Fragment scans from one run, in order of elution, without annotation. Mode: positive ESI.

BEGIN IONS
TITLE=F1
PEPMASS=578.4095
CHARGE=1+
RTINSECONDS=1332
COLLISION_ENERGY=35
255.176 13
560.396 100
561.477 6
END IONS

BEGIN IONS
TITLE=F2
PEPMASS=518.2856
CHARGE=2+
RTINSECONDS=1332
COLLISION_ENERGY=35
159.935 61
163.165 21
166.195 14
182.751 23
225.227 18
228.455 23
230.393 23
356.480 100
413.811 51
416.537 18
418.397 35
472.620 30
500.731 64
503.501 35
504.305 15
END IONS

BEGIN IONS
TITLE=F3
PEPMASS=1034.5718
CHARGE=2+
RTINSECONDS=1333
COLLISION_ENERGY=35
398.516 4
416.404 5
578.308 3
902.477 5
1016.470 100
1017.588 3
END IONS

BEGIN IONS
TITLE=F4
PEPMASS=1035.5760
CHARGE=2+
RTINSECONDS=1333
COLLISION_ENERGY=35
416.320 3
417.452 4
903.567 6
1016.800 12
1017.522 100
END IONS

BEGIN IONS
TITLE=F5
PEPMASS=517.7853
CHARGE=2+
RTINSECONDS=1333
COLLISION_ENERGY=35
199.163 19
356.336 78
443.127 100
469.296 39
473.478 15
500.503 34
503.530 36
560.812 46
589.368 12
1034.897 54
END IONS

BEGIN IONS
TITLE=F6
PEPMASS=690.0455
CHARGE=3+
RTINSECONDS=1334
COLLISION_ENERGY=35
396.324 11
590.388 21
626.067 21
630.504 100
660.219 17
END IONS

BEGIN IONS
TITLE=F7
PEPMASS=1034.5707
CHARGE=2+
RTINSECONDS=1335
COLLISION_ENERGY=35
398.373 4
416.350 5
578.531 4
902.567 6
1016.505 100
END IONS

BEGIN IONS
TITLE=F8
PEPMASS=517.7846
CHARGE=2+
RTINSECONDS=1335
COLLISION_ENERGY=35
161.304 13
173.388 78
211.393 40
255.304 34
273.330 30
356.243 77
375.046 37
394.462 37
474.127 53
488.278 15
489.478 100
490.407 23
500.639 25
503.451 79
END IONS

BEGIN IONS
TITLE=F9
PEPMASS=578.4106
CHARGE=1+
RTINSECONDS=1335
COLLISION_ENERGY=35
255.233 15
560.403 100
561.330 7
END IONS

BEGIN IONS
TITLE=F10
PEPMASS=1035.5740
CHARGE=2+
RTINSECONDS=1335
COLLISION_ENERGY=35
399.279 3
417.441 4
579.540 3
903.635 5
1016.947 17
1017.547 100
END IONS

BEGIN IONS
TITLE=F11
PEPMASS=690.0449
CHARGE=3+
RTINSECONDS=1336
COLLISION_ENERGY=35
363.144 36
366.402 34
379.280 100
387.057 16
424.354 27
528.289 10
554.336 13
558.510 26
578.697 36
630.597 76
END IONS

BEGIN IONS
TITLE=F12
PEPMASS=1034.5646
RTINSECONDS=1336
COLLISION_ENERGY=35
416.360 5
578.545 3
902.476 4
1016.479 100
END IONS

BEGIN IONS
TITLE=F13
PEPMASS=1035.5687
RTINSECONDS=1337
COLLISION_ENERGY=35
416.404 3
417.449 3
579.536 3
903.567 5
1016.881 8
1017.522 100
END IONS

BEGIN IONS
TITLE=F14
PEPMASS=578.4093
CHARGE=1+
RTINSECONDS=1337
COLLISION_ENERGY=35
255.233 13
560.438 100
561.453 4
END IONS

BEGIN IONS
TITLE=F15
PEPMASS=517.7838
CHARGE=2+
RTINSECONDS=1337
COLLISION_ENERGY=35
161.080 22
185.376 20
272.975 12
283.383 15
297.274 11
324.275 25
325.095 29
338.521 18
355.227 100
356.446 11
386.190 11
403.454 10
444.410 13
458.234 13
490.120 26
498.962 15
499.618 36
500.364 13
END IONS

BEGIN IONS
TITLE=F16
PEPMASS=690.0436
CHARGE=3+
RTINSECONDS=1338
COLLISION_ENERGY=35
289.046 81
327.184 29
396.323 88
513.436 31
551.003 32
558.493 100
631.013 63
671.756 44
674.117 62
END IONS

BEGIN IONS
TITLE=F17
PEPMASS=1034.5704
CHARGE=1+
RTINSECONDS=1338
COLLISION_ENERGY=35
398.442 4
416.305 5
578.388 5
902.585 6
1016.476 100
END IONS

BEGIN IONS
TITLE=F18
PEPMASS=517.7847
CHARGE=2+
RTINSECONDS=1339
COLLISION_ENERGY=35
183.099 33
334.108 25
341.282 22
343.396 31
361.090 23
383.214 30
398.690 41
457.284 49
458.358 100
461.317 69
471.130 33
474.651 25
489.076 20
494.963 45
499.170 27
500.134 41
503.373 64
838.303 32
END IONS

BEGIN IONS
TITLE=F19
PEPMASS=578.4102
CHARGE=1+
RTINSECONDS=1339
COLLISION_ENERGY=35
255.230 15
560.442 100
561.383 6
END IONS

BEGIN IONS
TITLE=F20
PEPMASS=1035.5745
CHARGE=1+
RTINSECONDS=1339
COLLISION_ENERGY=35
399.400 3
416.395 4
579.394 5
903.580 4
1017.527 100
END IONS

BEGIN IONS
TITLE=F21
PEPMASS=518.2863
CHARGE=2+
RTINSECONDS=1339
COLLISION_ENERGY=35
163.027 9
255.440 11
294.558 7
298.300 11
315.007 10
355.938 21
356.558 8
366.158 7
389.142 5
393.903 5
439.420 6
441.234 13
448.552 8
453.645 6
455.588 7
458.241 100
490.313 15
500.297 37
END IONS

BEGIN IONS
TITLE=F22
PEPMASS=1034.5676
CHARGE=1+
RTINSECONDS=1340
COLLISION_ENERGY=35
398.413 4
416.433 7
578.531 6
902.450 6
1016.522 100
END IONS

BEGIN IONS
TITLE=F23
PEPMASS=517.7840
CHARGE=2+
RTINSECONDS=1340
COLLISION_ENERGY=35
290.374 19
321.604 16
341.341 23
355.380 46
356.290 26
358.907 58
407.642 18
413.253 24
418.230 21
455.642 26
458.317 100
472.612 15
474.322 18
481.163 37
499.055 50
500.255 21
501.335 21
537.231 26
END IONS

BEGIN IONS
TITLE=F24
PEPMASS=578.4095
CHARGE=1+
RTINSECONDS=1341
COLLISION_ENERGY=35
255.282 14
560.449 100
561.410 4
END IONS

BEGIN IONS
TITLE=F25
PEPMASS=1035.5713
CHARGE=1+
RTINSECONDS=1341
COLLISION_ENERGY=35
416.399 3
417.494 4
579.476 3
903.540 7
1017.500 100
END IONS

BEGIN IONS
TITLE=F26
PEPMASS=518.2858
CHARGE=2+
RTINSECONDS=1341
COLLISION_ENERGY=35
159.398 6
199.210 7
337.136 6
343.183 6
357.232 18
387.378 8
405.284 11
411.075 8
412.248 8
429.096 22
430.352 60
454.488 6
458.338 100
470.924 7
499.088 11
500.565 58
537.311 12
882.323 9
END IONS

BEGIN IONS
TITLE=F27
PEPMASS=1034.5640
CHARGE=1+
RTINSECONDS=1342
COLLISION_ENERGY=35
416.416 6
578.492 6
902.452 6
1016.508 100
END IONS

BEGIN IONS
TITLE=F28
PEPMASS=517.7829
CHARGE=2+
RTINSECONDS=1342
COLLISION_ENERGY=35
355.493 16
358.679 12
378.203 10
388.115 16
396.157 26
428.140 14
429.269 15
435.391 12
457.454 30
458.451 37
470.720 9
499.174 100
500.327 49
537.041 20
661.491 47
662.337 24
678.289 23
694.790 12
END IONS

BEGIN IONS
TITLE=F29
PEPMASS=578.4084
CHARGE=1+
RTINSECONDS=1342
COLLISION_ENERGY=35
255.216 15
560.406 100
561.451 6
END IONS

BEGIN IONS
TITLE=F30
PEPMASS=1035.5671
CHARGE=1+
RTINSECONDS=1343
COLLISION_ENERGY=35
416.373 3
417.453 4
579.440 4
903.565 5
1017.530 100
END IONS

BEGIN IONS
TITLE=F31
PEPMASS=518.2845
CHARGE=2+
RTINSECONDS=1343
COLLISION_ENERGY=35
355.879 4
361.366 5
369.185 4
374.545 5
412.324 6
413.792 10
426.313 6
430.449 56
436.909 4
444.373 6
458.380 100
487.406 7
500.275 24
503.762 13
509.796 7
661.409 4
662.341 17
679.272 12
END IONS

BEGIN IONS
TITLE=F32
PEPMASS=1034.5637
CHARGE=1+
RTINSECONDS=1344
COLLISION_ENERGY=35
416.409 6
578.438 4
902.544 5
1016.518 100
END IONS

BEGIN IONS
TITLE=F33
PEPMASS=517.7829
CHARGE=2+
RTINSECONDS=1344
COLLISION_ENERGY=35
273.438 26
354.926 16
373.227 73
396.162 23
397.464 18
413.170 54
413.841 23
430.315 62
444.193 24
457.373 22
458.491 72
463.374 15
473.202 21
474.127 16
499.183 92
500.266 25
661.252 100
678.410 63
END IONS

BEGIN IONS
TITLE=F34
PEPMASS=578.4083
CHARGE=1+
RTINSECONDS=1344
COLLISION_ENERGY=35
255.201 16
560.418 100
561.419 4
END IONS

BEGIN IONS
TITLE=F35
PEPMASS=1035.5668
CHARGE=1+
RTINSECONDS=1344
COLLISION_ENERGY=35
416.443 4
417.413 5
579.537 3
903.536 5
1017.497 100
END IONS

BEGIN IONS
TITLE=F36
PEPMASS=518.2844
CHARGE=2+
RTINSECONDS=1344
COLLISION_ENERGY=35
373.216 4
376.684 3
397.511 5
412.302 6
413.700 6
416.311 4
429.257 3
430.349 32
436.945 3
444.264 6
452.727 7
458.343 100
496.227 4
500.243 34
661.166 4
662.389 6
END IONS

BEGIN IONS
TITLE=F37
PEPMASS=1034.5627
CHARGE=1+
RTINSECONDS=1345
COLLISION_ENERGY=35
398.454 4
416.332 7
578.427 4
902.577 6
1016.556 100
END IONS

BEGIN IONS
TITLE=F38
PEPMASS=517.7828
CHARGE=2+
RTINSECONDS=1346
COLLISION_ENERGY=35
217.110 11
291.087 12
341.209 11
355.329 29
396.170 17
416.554 11
427.428 49
430.473 13
436.826 15
458.421 76
462.161 11
468.773 16
499.185 100
500.148 32
507.988 13
661.263 44
662.261 21
679.529 17
END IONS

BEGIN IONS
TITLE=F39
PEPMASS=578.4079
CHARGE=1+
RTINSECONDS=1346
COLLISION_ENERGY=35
255.243 15
560.392 100
561.396 4
END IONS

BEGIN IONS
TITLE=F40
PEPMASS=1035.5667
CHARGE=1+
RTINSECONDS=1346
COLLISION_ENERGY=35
579.470 3
903.599 5
1017.531 100
END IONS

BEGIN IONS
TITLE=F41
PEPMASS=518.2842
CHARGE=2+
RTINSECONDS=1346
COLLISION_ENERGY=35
273.358 8
355.254 4
385.385 4
402.353 9
405.254 4
430.327 18
444.409 5
458.324 100
474.382 9
482.292 5
492.274 4
500.148 61
501.010 8
508.707 4
662.226 10
663.166 5
682.489 5
702.057 8
END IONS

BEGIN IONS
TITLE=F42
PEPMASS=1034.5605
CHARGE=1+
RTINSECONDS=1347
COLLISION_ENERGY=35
398.395 4
416.437 8
578.562 5
902.535 5
1016.486 100
1017.560 3
END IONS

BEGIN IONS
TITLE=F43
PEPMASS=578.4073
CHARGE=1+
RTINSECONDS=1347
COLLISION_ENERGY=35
255.265 14
560.406 100
561.438 4
END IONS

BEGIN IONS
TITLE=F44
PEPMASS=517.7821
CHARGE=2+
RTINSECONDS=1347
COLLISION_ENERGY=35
273.425 14
356.265 13
391.631 20
396.071 18
416.164 29
427.451 16
437.262 13
455.393 19
457.390 21
458.335 100
459.594 13
471.371 14
473.183 27
484.725 14
499.137 53
500.144 74
596.310 16
701.858 15
END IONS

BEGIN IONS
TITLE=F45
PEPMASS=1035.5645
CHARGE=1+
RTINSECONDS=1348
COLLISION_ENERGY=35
416.438 4
417.440 3
579.533 3
903.513 5
1017.497 100
END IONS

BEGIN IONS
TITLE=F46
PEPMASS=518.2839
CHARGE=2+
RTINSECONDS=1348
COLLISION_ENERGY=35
317.443 6
338.119 11
348.344 8
361.372 7
363.035 10
379.380 12
397.304 7
416.638 8
427.886 10
429.173 12
430.365 15
451.265 8
455.306 9
458.395 100
474.047 11
500.287 81
578.398 12
662.124 7
END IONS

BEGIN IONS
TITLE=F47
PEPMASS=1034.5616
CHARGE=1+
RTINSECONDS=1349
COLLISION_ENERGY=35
398.391 4
416.477 7
578.402 4
872.449 3
902.532 6
1016.511 100
END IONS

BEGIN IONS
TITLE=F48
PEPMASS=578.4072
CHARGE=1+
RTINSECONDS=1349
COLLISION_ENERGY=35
255.298 15
560.403 100
561.466 5
END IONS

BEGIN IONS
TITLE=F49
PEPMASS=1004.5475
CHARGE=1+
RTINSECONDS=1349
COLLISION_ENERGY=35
398.471 4
416.352 7
560.575 3
842.478 3
872.574 6
986.498 100
987.446 5
END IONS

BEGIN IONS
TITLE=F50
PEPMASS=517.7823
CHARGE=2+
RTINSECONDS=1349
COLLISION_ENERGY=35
182.238 20
190.297 18
233.219 22
318.222 17
339.379 16
351.269 13
352.569 21
354.189 14
396.296 50
436.234 14
452.494 19
458.224 85
482.034 42
499.221 100
500.163 39
554.903 29
662.637 17
710.485 21
END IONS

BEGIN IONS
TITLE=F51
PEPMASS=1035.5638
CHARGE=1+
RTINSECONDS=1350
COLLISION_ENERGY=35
903.523 5
1017.471 100
END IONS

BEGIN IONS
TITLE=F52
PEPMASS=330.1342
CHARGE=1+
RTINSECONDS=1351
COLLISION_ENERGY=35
312.100 100
END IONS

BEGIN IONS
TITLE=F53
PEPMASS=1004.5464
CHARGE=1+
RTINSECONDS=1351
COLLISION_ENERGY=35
398.443 4
416.464 8
578.456 4
872.531 7
986.491 100
987.539 4
END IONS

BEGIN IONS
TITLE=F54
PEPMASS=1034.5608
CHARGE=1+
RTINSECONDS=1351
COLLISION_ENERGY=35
398.481 4
416.489 8
578.275 5
902.584 6
1016.506 100
END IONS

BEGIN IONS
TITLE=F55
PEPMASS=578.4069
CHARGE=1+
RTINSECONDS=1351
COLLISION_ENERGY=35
255.257 11
560.404 100
561.464 5
END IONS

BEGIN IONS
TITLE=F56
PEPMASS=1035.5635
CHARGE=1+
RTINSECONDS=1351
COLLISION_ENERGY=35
416.402 4
903.531 5
1017.501 100
END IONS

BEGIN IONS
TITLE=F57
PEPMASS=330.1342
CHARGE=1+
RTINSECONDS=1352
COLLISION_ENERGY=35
312.113 100
END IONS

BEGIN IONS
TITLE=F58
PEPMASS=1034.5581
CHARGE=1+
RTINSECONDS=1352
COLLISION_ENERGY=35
398.479 4
416.352 8
578.482 6
902.538 6
1016.519 100
END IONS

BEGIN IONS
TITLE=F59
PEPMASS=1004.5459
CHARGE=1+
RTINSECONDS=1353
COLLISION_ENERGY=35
398.460 3
416.332 7
578.455 4
872.552 6
986.505 100
987.596 4
END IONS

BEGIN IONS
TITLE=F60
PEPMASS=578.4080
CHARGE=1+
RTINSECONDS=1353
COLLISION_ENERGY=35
255.226 13
560.401 100
END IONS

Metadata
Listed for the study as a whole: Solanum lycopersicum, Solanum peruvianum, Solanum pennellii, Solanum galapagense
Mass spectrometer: LTQ-FT (Thermo Fisher Scientific)
This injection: cultivar: LA3858; tissue: fruit; organism: Solanum peruvianum
Title: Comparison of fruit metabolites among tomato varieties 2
